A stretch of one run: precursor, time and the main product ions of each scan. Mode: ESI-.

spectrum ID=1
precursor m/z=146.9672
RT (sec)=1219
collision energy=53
m/z & int \\
61.988 & 999 \\

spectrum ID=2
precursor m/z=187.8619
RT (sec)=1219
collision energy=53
m/z & int \\
61.988 & 999 \\
141.869 & 591 \\
159.880 & 465 \\
187.862 & 74 \\

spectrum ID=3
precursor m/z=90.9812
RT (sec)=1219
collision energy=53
m/z & int \\
85.088 & 999 \\
59.765 & 910 \\
62.980 & 828 \\
85.039 & 826 \\

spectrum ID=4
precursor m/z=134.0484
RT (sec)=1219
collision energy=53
m/z & int \\
134.049 & 999 \\
107.038 & 371 \\
97.127 & 231 \\
55.987 & 231 \\

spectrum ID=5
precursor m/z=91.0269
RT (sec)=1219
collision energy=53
m/z & int \\
59.659 & 999 \\
65.341 & 979 \\
54.746 & 903 \\

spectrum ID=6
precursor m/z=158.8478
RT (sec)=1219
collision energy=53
m/z & int \\
158.848 & 999 \\
78.659 & 873 \\
68.694 & 769 \\
94.355 & 747 \\
157.022 & 734 \\
79.608 & 700 \\
107.909 & 663 \\
90.715 & 625 \\
87.846 & 601 \\
50.621 & 551 \\

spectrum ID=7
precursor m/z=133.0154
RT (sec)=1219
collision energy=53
m/z & int \\
68.996 & 999 \\
115.006 & 284 \\
74.915 & 244 \\
61.907 & 210 \\

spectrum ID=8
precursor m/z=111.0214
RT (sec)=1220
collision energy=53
m/z & int \\
111.021 & 999 \\
91.989 & 994 \\
65.151 & 735 \\
101.207 & 713 \\
66.777 & 611 \\

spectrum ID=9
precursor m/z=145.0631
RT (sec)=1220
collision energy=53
m/z & int \\
91.992 & 999 \\
122.624 & 769 \\
53.319 & 605 \\

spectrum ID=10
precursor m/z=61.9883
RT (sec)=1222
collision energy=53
m/z & int \\
61.988 & 999 \\

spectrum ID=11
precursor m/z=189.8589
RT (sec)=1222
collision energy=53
m/z & int \\
61.988 & 999 \\
143.867 & 608 \\
161.877 & 385 \\
189.859 & 43 \\
185.038 & 25 \\

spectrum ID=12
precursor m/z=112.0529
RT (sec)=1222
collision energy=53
m/z & int \\
112.053 & 999 \\
91.991 & 95 \\
70.773 & 74 \\
55.101 & 56 \\
81.246 & 55 \\

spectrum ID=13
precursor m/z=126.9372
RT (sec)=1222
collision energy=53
m/z & int \\
82.947 & 999 \\
119.012 & 121 \\
102.083 & 90 \\

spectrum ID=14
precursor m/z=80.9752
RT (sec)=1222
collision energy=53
m/z & int \\
54.792 & 999 \\
62.568 & 956 \\
54.856 & 953 \\
73.111 & 947 \\
51.152 & 867 \\

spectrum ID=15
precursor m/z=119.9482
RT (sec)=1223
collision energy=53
m/z & int \\
61.988 & 999 \\
53.767 & 71 \\
54.845 & 67 \\
91.993 & 66 \\

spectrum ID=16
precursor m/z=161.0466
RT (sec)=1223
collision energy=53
m/z & int \\
120.124 & 999 \\
145.902 & 988 \\
128.920 & 913 \\
63.937 & 755 \\

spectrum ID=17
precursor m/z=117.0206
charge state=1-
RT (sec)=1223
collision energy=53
m/z & int \\
73.030 & 999 \\
117.021 & 520 \\
68.878 & 332 \\

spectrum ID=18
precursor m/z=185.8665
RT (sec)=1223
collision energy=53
m/z & int \\
61.988 & 999 \\
91.991 & 643 \\
57.976 & 495 \\
139.874 & 491 \\
157.885 & 460 \\
108.005 & 339 \\
78.936 & 273 \\

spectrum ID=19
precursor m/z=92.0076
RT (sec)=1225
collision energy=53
m/z & int \\
81.342 & 999 \\
53.415 & 898 \\
61.676 & 859 \\
66.906 & 847 \\
53.333 & 838 \\
50.450 & 823 \\
65.613 & 798 \\

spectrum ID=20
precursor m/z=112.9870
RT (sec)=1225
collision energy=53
m/z & int \\
68.996 & 999 \\
112.987 & 33 \\

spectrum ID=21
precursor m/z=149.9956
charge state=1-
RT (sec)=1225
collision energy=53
m/z & int \\
91.992 & 999 \\
90.780 & 518 \\
76.470 & 502 \\
149.997 & 500 \\
109.176 & 490 \\
143.721 & 451 \\
73.409 & 448 \\
123.624 & 446 \\
103.724 & 444 \\
51.148 & 435 \\

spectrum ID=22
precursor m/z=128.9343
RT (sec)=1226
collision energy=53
m/z & int \\
84.944 & 999 \\
91.990 & 195 \\
109.098 & 186 \\
59.251 & 182 \\
79.230 & 173 \\
88.654 & 162 \\
57.782 & 160 \\

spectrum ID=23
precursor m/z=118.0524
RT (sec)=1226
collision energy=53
m/z & int \\
74.025 & 999 \\
91.993 & 668 \\
118.053 & 486 \\
72.010 & 425 \\
65.883 & 368 \\

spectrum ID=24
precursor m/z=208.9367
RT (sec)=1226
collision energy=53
m/z & int \\
61.988 & 999 \\
124.206 & 135 \\
72.259 & 103 \\
122.841 & 103 \\
98.997 & 98 \\
83.762 & 93 \\
52.240 & 91 \\

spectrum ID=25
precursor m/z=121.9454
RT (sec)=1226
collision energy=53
m/z & int \\
61.988 & 999 \\
91.992 & 287 \\
94.031 & 264 \\
98.058 & 224 \\
75.910 & 196 \\
84.075 & 191 \\
50.967 & 160 \\

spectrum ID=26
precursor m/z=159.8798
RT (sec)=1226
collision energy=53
m/z & int \\
61.988 & 999 \\
141.869 & 934 \\
159.880 & 720 \\
91.991 & 500 \\
64.035 & 364 \\

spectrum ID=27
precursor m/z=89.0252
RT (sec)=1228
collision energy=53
m/z & int \\
89.025 & 999 \\
54.700 & 22 \\
85.627 & 20 \\
52.454 & 20 \\
85.527 & 19 \\
85.909 & 17 \\
66.962 & 16 \\

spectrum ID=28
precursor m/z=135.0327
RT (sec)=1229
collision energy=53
m/z & int \\
92.026 & 999 \\
135.033 & 549 \\
65.015 & 319 \\
89.025 & 264 \\
66.010 & 137 \\
52.922 & 94 \\

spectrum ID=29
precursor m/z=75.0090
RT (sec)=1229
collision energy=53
m/z & int \\
75.009 & 999 \\
52.906 & 114 \\
67.180 & 101 \\
54.101 & 98 \\
71.623 & 98 \\

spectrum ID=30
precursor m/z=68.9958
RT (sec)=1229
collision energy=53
m/z & int \\
59.089 & 999 \\
63.679 & 951 \\
54.786 & 865 \\
55.776 & 836 \\
51.389 & 803 \\

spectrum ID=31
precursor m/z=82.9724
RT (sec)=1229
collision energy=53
m/z & int \\
69.970 & 999 \\

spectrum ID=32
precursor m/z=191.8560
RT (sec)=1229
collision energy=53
m/z & int \\
61.988 & 999 \\
145.863 & 102 \\
91.992 & 88 \\
163.874 & 54 \\
156.991 & 40 \\
73.929 & 38 \\

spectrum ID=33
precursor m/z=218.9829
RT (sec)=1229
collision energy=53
m/z & int \\
154.949 & 999 \\
183.188 & 434 \\
208.174 & 376 \\
68.996 & 368 \\
91.989 & 338 \\
58.018 & 261 \\

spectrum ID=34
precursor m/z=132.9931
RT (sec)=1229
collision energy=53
m/z & int \\
68.996 & 999 \\
91.991 & 251 \\
51.909 & 211 \\

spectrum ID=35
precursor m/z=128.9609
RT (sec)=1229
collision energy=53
m/z & int \\
84.944 & 999 \\
116.467 & 172 \\
110.150 & 166 \\
66.814 & 137 \\
72.453 & 131 \\
79.514 & 130 \\
50.435 & 122 \\

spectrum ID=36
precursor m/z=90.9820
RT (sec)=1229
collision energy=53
m/z & int \\
86.723 & 999 \\
80.315 & 926 \\
64.401 & 771 \\
66.374 & 753 \\
67.208 & 742 \\
53.776 & 701 \\

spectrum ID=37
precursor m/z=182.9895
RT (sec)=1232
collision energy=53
m/z & int \\
68.996 & 999 \\
112.987 & 248 \\

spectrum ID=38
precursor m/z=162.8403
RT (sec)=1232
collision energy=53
m/z & int \\
162.840 & 999 \\
61.988 & 89 \\
157.095 & 55 \\
55.946 & 53 \\
69.882 & 50 \\

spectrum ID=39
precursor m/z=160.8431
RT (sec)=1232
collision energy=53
m/z & int \\
160.843 & 999 \\
85.031 & 53 \\
82.331 & 46 \\
112.891 & 43 \\
59.273 & 36 \\

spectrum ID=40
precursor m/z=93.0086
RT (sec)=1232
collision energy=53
m/z & int \\
71.194 & 999 \\
79.263 & 969 \\
68.607 & 965 \\
57.622 & 924 \\

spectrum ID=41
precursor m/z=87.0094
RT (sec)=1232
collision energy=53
m/z & int \\
87.009 & 999 \\
84.332 & 468 \\
61.505 & 416 \\
68.004 & 402 \\
69.405 & 362 \\
51.593 & 336 \\

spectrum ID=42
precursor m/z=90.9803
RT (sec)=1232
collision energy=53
m/z & int \\
60.715 & 999 \\
51.211 & 975 \\
73.966 & 951 \\
53.698 & 893 \\
62.369 & 786 \\

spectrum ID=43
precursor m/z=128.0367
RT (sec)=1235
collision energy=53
m/z & int \\
128.037 & 999 \\
91.990 & 181 \\
107.688 & 146 \\
118.306 & 128 \\
52.424 & 98 \\

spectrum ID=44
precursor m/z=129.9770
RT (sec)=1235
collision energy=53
m/z & int \\
61.988 & 999 \\
122.927 & 56 \\
91.991 & 50 \\
65.097 & 37 \\

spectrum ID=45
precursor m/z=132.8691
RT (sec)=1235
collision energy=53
m/z & int \\
132.869 & 999 \\
68.996 & 540 \\
90.901 & 127 \\

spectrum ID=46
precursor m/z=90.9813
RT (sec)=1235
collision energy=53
m/z & int \\
79.370 & 999 \\
64.101 & 867 \\
76.554 & 840 \\
79.376 & 830 \\
71.048 & 827 \\
73.532 & 817 \\

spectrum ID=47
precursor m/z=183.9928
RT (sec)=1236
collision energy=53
m/z & int \\
68.996 & 999 \\
69.999 & 431 \\
91.990 & 198 \\
113.990 & 167 \\
56.978 & 116 \\
57.976 & 115 \\
52.948 & 106 \\
141.995 & 106 \\
111.921 & 97 \\

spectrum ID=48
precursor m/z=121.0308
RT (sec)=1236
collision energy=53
m/z & int \\
121.031 & 999 \\
97.512 & 229 \\
50.373 & 210 \\

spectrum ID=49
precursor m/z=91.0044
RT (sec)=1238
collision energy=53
m/z & int \\
74.031 & 999 \\
77.734 & 970 \\
53.850 & 802 \\
51.760 & 798 \\
51.407 & 758 \\

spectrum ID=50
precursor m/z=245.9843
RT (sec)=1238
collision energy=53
m/z & int \\
61.988 & 999 \\
91.992 & 26 \\
113.374 & 24 \\
112.393 & 20 \\

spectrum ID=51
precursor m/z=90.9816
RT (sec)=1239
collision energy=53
m/z & int \\
59.441 & 999 \\
87.798 & 942 \\
63.579 & 853 \\

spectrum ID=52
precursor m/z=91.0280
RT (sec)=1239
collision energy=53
m/z & int \\
58.588 & 999 \\
65.446 & 790 \\
55.787 & 770 \\

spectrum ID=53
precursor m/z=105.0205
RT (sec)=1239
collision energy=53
m/z & int \\
59.014 & 999 \\
61.391 & 98 \\
75.521 & 89 \\
66.246 & 83 \\
62.742 & 75 \\

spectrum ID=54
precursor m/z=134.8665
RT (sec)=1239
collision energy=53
m/z & int \\
92.026 & 999 \\
134.867 & 803 \\
65.015 & 471 \\
89.025 & 332 \\
66.010 & 95 \\
80.880 & 93 \\

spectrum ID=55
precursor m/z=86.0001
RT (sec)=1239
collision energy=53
m/z & int \\
86.000 & 999 \\
67.984 & 337 \\
57.479 & 306 \\

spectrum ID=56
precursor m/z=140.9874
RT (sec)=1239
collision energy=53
m/z & int \\
91.994 & 999 \\
127.512 & 879 \\
108.487 & 830 \\
92.259 & 827 \\
83.701 & 818 \\
70.683 & 771 \\
112.347 & 768 \\
81.576 & 764 \\
60.911 & 721 \\
64.958 & 688 \\

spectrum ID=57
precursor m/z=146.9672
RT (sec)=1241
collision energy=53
m/z & int \\
61.988 & 999 \\

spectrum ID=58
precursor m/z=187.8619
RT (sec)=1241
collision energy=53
m/z & int \\
61.988 & 999 \\
141.869 & 564 \\
159.880 & 403 \\
187.863 & 35 \\
91.989 & 28 \\

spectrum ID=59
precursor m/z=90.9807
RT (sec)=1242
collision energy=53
m/z & int \\
70.129 & 999 \\
61.480 & 946 \\
71.968 & 944 \\

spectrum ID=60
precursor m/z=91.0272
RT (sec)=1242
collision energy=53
m/z & int \\
80.534 & 999 \\
59.596 & 952 \\

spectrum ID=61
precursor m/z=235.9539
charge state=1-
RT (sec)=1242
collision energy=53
m/z & int \\
61.988 & 999 \\
215.538 & 51 \\
78.650 & 49 \\
173.916 & 48 \\
76.687 & 46 \\
53.793 & 46 \\
69.643 & 42 \\
51.054 & 38 \\

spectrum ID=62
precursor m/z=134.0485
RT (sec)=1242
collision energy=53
m/z & int \\
134.049 & 999 \\
107.037 & 365 \\
64.077 & 192 \\
91.037 & 162 \\

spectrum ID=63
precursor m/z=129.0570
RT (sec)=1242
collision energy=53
m/z & int \\
84.944 & 999 \\
91.781 & 239 \\
73.686 & 234 \\
64.447 & 224 \\
66.771 & 218 \\

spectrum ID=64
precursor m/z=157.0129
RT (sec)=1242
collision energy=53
m/z & int \\
89.025 & 999 \\
91.989 & 716 \\
105.760 & 520 \\
75.648 & 419 \\
58.857 & 376 \\
55.682 & 375 \\

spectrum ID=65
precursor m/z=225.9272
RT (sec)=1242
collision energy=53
m/z & int \\
61.988 & 999 \\
91.989 & 125 \\
91.994 & 89 \\
225.927 & 88 \\
79.990 & 67 \\
64.986 & 64 \\

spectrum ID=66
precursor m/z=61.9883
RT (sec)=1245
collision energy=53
m/z & int \\
61.988 & 999 \\

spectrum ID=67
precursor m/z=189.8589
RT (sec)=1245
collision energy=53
m/z & int \\
61.988 & 999 \\
143.867 & 542 \\
161.877 & 342 \\
189.860 & 40 \\
91.989 & 28 \\
151.147 & 24 \\

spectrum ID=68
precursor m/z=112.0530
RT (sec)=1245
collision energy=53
m/z & int \\
112.053 & 999 \\
91.989 & 136 \\
58.932 & 80 \\
88.017 & 80 \\

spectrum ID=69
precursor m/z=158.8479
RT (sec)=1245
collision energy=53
m/z & int \\
158.849 & 999 \\
91.993 & 934 \\
78.531 & 839 \\
91.987 & 705 \\
61.645 & 666 \\
77.628 & 650 \\

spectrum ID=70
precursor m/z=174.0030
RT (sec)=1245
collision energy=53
m/z & int \\
61.988 & 999 \\
67.094 & 95 \\
74.094 & 92 \\
63.007 & 87 \\
73.992 & 83 \\
56.058 & 78 \\

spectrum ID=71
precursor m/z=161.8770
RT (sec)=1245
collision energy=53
m/z & int \\
91.993 & 999 \\
161.877 & 735 \\
77.098 & 711 \\
143.867 & 707 \\

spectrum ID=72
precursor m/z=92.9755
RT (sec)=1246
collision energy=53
m/z & int \\
72.814 & 999 \\
75.354 & 994 \\
89.935 & 914 \\
70.326 & 870 \\

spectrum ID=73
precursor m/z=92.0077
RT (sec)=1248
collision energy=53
m/z & int \\
76.148 & 999 \\
71.605 & 841 \\
77.152 & 836 \\
89.262 & 806 \\

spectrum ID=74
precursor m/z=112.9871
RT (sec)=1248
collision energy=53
m/z & int \\
68.996 & 999 \\
112.987 & 44 \\

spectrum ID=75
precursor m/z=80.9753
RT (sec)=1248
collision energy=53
m/z & int \\
69.672 & 999 \\
53.360 & 900 \\

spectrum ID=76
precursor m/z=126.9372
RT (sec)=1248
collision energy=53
m/z & int \\
82.947 & 999 \\
99.750 & 125 \\
95.367 & 119 \\
91.992 & 115 \\
86.728 & 111 \\
87.279 & 108 \\
112.668 & 93 \\
82.442 & 91 \\

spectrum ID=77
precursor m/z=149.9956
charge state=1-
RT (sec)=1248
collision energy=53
m/z & int \\
65.810 & 999 \\
146.234 & 969 \\
105.420 & 954 \\
97.272 & 881 \\
58.002 & 761 \\

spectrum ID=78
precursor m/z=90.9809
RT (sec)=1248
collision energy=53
m/z & int \\
89.045 & 999 \\
59.493 & 996 \\
74.220 & 957 \\
70.534 & 878 \\
50.927 & 765 \\

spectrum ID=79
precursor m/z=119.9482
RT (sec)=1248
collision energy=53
m/z & int \\
61.988 & 999 \\
91.574 & 72 \\
54.395 & 61 \\
56.044 & 60 \\
63.644 & 57 \\

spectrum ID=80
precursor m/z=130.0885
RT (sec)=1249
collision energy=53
m/z & int \\
61.988 & 999 \\
130.089 & 54 \\
91.990 & 50 \\
65.388 & 43 \\
99.588 & 40 \\
103.437 & 35 \\
54.666 & 35 \\
55.267 & 34 \\
61.209 & 34 \\

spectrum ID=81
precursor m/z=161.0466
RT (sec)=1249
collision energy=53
m/z & int \\
91.990 & 999 \\
92.110 & 934 \\
52.001 & 851 \\
70.066 & 747 \\

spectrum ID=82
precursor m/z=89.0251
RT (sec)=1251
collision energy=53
m/z & int \\
89.025 & 999 \\
77.979 & 23 \\
59.821 & 20 \\
54.834 & 20 \\
60.148 & 19 \\
54.389 & 17 \\

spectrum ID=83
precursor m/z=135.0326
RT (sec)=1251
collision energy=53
m/z & int \\
92.026 & 999 \\
65.015 & 567 \\
135.033 & 550 \\
89.025 & 310 \\
66.010 & 123 \\
91.989 & 119 \\
91.994 & 102 \\

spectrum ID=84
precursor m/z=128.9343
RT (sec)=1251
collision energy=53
m/z & int \\
84.944 & 999 \\
65.684 & 222 \\
75.150 & 203 \\
90.944 & 195 \\
84.404 & 179 \\
55.547 & 178 \\
51.764 & 166 \\

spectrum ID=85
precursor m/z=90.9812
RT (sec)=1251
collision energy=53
m/z & int \\
84.994 & 999 \\
88.121 & 946 \\
89.079 & 927 \\
78.024 & 926 \\
82.969 & 899 \\
53.038 & 879 \\
75.981 & 868 \\
84.989 & 854 \\
78.066 & 815 \\
56.962 & 813 \\

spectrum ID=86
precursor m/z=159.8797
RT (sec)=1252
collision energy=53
m/z & int \\
141.870 & 999 \\
61.988 & 917 \\
159.880 & 810 \\
116.025 & 259 \\
55.961 & 181 \\

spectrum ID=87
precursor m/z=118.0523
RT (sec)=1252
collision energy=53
m/z & int \\
74.025 & 999 \\
105.129 & 586 \\
54.927 & 552 \\
53.925 & 550 \\

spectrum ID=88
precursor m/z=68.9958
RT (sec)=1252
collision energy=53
m/z & int \\
59.271 & 999 \\
55.815 & 960 \\

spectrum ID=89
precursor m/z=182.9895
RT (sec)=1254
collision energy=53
m/z & int \\
68.996 & 999 \\
112.987 & 258 \\

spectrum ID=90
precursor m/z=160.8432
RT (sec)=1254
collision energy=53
m/z & int \\
160.844 & 999 \\
91.990 & 30 \\
111.794 & 25 \\
106.670 & 24 \\
140.291 & 24 \\
55.928 & 24 \\
60.374 & 24 \\
82.141 & 21 \\

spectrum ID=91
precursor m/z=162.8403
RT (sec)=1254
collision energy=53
m/z & int \\
162.841 & 999 \\
61.989 & 125 \\
144.631 & 37 \\
115.349 & 33 \\
64.381 & 32 \\
65.357 & 31 \\
63.054 & 30 \\
87.858 & 29 \\
150.409 & 29 \\
147.507 & 29 \\

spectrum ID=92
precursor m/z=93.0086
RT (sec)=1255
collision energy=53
m/z & int \\
60.012 & 999 \\
60.002 & 745 \\
57.806 & 710 \\
52.832 & 657 \\

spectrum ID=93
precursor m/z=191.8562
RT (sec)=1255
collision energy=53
m/z & int \\
61.988 & 999 \\
145.864 & 264 \\
163.874 & 136 \\
54.978 & 36 \\

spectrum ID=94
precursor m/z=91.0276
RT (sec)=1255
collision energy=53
m/z & int \\
83.720 & 999 \\
62.886 & 979 \\
80.697 & 938 \\
80.627 & 928 \\
61.247 & 833 \\
86.744 & 820 \\
54.292 & 818 \\
64.754 & 804 \\
51.419 & 778 \\

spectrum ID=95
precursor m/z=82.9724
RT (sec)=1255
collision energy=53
m/z & int \\
50.792 & 999 \\
67.891 & 989 \\
56.339 & 973 \\

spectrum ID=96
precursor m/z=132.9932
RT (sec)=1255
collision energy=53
m/z & int \\
68.996 & 999 \\
112.987 & 274 \\
64.367 & 257 \\
71.600 & 218 \\
107.604 & 215 \\
68.492 & 194 \\
50.131 & 191 \\

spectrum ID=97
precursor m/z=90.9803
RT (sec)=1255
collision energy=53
m/z & int \\
72.262 & 999 \\
75.742 & 994 \\
64.562 & 951 \\
69.751 & 872 \\
59.325 & 869 \\
55.315 & 756 \\

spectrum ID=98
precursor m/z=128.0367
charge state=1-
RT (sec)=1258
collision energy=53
m/z & int \\
128.037 & 999 \\
91.992 & 109 \\
99.097 & 60 \\
77.089 & 50 \\
69.042 & 49 \\

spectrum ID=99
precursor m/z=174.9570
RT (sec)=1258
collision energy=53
m/z & int \\
118.968 & 999 \\
146.962 & 627 \\
90.972 & 582 \\
91.992 & 132 \\
80.909 & 73 \\
77.012 & 63 \\

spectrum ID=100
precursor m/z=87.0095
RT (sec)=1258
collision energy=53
m/z & int \\
79.439 & 999 \\
61.849 & 805 \\

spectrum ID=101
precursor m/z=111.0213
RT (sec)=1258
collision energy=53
m/z & int \\
91.990 & 999 \\
59.742 & 878 \\
65.212 & 795 \\
78.959 & 761 \\
99.654 & 681 \\

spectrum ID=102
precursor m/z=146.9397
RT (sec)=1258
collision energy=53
m/z & int \\
61.988 & 999 \\

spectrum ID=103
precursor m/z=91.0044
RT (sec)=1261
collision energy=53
m/z & int \\
76.621 & 999 \\
70.994 & 983 \\
55.417 & 803 \\
53.949 & 797 \\

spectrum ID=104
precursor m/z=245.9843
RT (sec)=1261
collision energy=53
m/z & int \\
61.988 & 999 \\
91.990 & 26 \\
225.687 & 23 \\
88.811 & 21 \\

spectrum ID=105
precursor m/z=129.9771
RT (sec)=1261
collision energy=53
m/z & int \\
61.988 & 999 \\
91.992 & 55 \\
76.367 & 31 \\
122.754 & 31 \\
121.795 & 30 \\
76.646 & 27 \\

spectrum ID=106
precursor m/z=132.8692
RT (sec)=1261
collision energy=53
m/z & int \\
132.870 & 999 \\
68.996 & 408 \\
51.511 & 139 \\
91.993 & 138 \\
89.200 & 137 \\
56.678 & 117 \\

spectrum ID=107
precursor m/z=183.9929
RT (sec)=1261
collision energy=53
m/z & int \\
68.996 & 999 \\
69.999 & 385 \\
57.976 & 219 \\
113.990 & 165 \\
61.988 & 92 \\
91.053 & 84 \\
51.896 & 67 \\

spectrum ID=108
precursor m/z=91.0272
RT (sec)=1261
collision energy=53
m/z & int \\
59.985 & 999 \\
88.320 & 870 \\
66.200 & 600 \\

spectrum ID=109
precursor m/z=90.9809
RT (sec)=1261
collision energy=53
m/z & int \\
73.297 & 999 \\
74.294 & 962 \\
59.507 & 845 \\

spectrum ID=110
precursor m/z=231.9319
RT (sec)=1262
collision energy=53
m/z & int \\
61.988 & 999 \\
193.680 & 205 \\
92.841 & 194 \\
69.667 & 191 \\
69.571 & 187 \\
73.643 & 179 \\
70.265 & 174 \\
78.462 & 172 \\
75.845 & 169 \\
129.068 & 167 \\

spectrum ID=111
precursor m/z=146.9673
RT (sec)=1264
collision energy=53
m/z & int \\
61.988 & 999 \\

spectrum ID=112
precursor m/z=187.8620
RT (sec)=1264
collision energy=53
m/z & int \\
61.988 & 999 \\
141.869 & 623 \\
159.880 & 470 \\
187.863 & 56 \\

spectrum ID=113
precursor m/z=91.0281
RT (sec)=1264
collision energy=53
m/z & int \\
86.576 & 999 \\
82.763 & 864 \\
74.740 & 809 \\
80.737 & 738 \\
57.851 & 735 \\
55.960 & 734 \\
50.861 & 669 \\
53.036 & 669 \\

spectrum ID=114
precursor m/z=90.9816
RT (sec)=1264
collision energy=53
m/z & int \\
72.482 & 999 \\
70.945 & 906 \\
71.666 & 835 \\
85.644 & 831 \\

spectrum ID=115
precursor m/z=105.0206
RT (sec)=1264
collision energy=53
m/z & int \\
59.014 & 999 \\
91.988 & 107 \\
96.897 & 103 \\
81.036 & 102 \\
71.023 & 99 \\

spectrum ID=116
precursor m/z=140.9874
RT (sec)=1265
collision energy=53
m/z & int \\
51.232 & 999 \\
101.120 & 986 \\
76.045 & 895 \\
70.648 & 883 \\
79.588 & 869 \\
57.313 & 846 \\
55.214 & 795 \\

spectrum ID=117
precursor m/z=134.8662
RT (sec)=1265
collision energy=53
m/z & int \\
92.026 & 999 \\
134.867 & 953 \\
89.025 & 448 \\
65.015 & 150 \\
104.115 & 76 \\
126.253 & 73 \\
107.644 & 70 \\
111.653 & 70 \\
112.456 & 61 \\
66.514 & 58 \\

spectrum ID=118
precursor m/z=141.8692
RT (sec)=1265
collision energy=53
m/z & int \\
91.989 & 999 \\
89.354 & 744 \\
127.056 & 663 \\
97.144 & 626 \\
61.694 & 570 \\
74.269 & 567 \\
98.821 & 557 \\
69.887 & 554 \\

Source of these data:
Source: Mus musculus
Acquired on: Thermo Q Exactive Orbitrap
Study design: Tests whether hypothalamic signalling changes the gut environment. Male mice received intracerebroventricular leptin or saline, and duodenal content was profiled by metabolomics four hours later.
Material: duodenum intestinal content
Run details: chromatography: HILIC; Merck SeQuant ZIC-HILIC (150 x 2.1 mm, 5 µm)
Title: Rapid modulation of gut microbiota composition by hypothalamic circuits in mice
